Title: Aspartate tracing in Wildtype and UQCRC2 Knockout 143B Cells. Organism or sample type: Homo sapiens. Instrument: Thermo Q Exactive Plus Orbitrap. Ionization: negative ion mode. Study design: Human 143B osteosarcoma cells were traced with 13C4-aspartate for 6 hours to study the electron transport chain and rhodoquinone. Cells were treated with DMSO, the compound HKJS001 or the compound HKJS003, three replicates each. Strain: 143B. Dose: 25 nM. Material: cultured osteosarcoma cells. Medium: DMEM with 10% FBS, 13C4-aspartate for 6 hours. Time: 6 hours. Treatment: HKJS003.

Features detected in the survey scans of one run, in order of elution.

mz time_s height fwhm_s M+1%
260.088 522 6.3e4 17 -
175.024 522 5.0e4 14 -
88.002 522 4.2e4 7 -
242.078 522 4.0e4 14 -
262.086 522 3.6e4 18 -
227.992 522 3.3e4 9 -
184.108 522 2.8e4 7 -
152.533 523 2.3e5 14 -
210.087 523 1.2e5 16 -
361.996 523 1.0e5 15 -
123.055 523 5.6e4 16 -
673.206 523 4.6e4 7 -
167.056 523 4.4e4 17 -
185.056 523 4.3e4 10 -
142.086 523 4.2e4 26 -
281.038 523 3.4e4 10 -
397.129 523 3.1e4 9 -
255.245 524 4.3e4 20 -
344.032 524 2.8e4 17 -
134.046 525 2.4e5 16 -
169.045 525 1.7e5 16 -
306.052 525 1.6e5 14 -
132.055 525 1.6e5 11 -
143.045 525 9.4e4 16 -
311.092 525 8.1e4 13 -
163.061 525 6.2e4 9 -
855.274 525 5.9e4 14 -
184.062 525 5.5e4 18 -
672.208 525 5.4e4 14 -
158.089 525 5.1e4 11 -
95.024 525 5.0e4 20 -
200.173 525 4.3e4 20 -
306.042 525 4.3e4 15 -
304.115 525 4.2e4 13 -
83.049 525 3.7e4 7 -
328.127 525 3.5e4 17 -
91.039 525 3.5e4 16 -
195.138 525 3.1e4 7 -
164.115 525 3.1e4 10 -
116.933 525 3.0e4 7 -
275.099 525 4.2e4 13 -
584.167 525 3.5e4 10 -
521.131 525 2.6e4 10 -
548.190 526 1.4e5 11 17
427.124 526 7.4e4 10 -
306.249 526 5.5e4 14 -
213.112 526 4.8e4 30 -
287.101 526 4.4e4 16 -
445.090 526 3.1e4 12 -
305.905 526 4.3e4 4 -
174.030 528 1.3e5 11 -
200.068 528 7.9e4 16 -
226.048 528 7.2e4 13 -
162.957 528 6.3e4 76 -
104.060 528 5.6e4 13 -
123.992 528 5.5e4 14 -
167.034 528 5.4e4 16 -
365.124 528 5.3e4 12 -
170.117 528 4.9e4 19 -
105.033 528 3.8e4 18 -
878.309 528 3.8e4 7 -
133.013 528 3.6e4 9 -
299.258 528 2.6e4 14 -
154.026 529 1.6e5 16 -
128.028 529 9.1e4 7 -
74.989 529 7.8e4 34 -
98.972 529 6.7e4 16 -
243.075 529 6.3e4 13 -
78.955 529 5.9e4 7 -
401.101 529 5.7e4 6 -
174.946 529 4.5e4 11 -
97.148 529 4.3e4 13 -
170.081 529 3.8e4 10 -
257.090 529 2.8e4 3 -
166.026 529 2.6e4 9 -
91.049 530 1.5e5 7 -
695.243 530 1.4e5 14 24
125.898 530 1.3e5 9 -
146.101 530 1.0e5 10 -
128.029 530 8.2e4 6 -
215.051 530 6.5e4 14 -
105.018 530 5.3e4 10 -
88.002 530 4.4e4 11 -
351.093 530 4.1e4 14 -
337.093 530 3.8e4 13 -
397.114 530 3.6e4 11 -
126.055 530 3.5e4 68 -
127.039 530 3.3e4 7 -
307.114 530 2.4e4 7 -
306.025 531 2.7e4 3 -
151.061 532 1.8e5 10 -
146.035 532 1.5e5 6 -
146.027 532 1.2e5 9 -
146.063 532 9.8e4 9 -
659.230 532 7.7e4 13 28
150.058 532 7.0e4 7 -
114.935 532 6.0e4 19 -
180.057 532 5.6e4 13 -
133.051 532 5.5e4 11 -
127.896 532 5.4e4 36 -
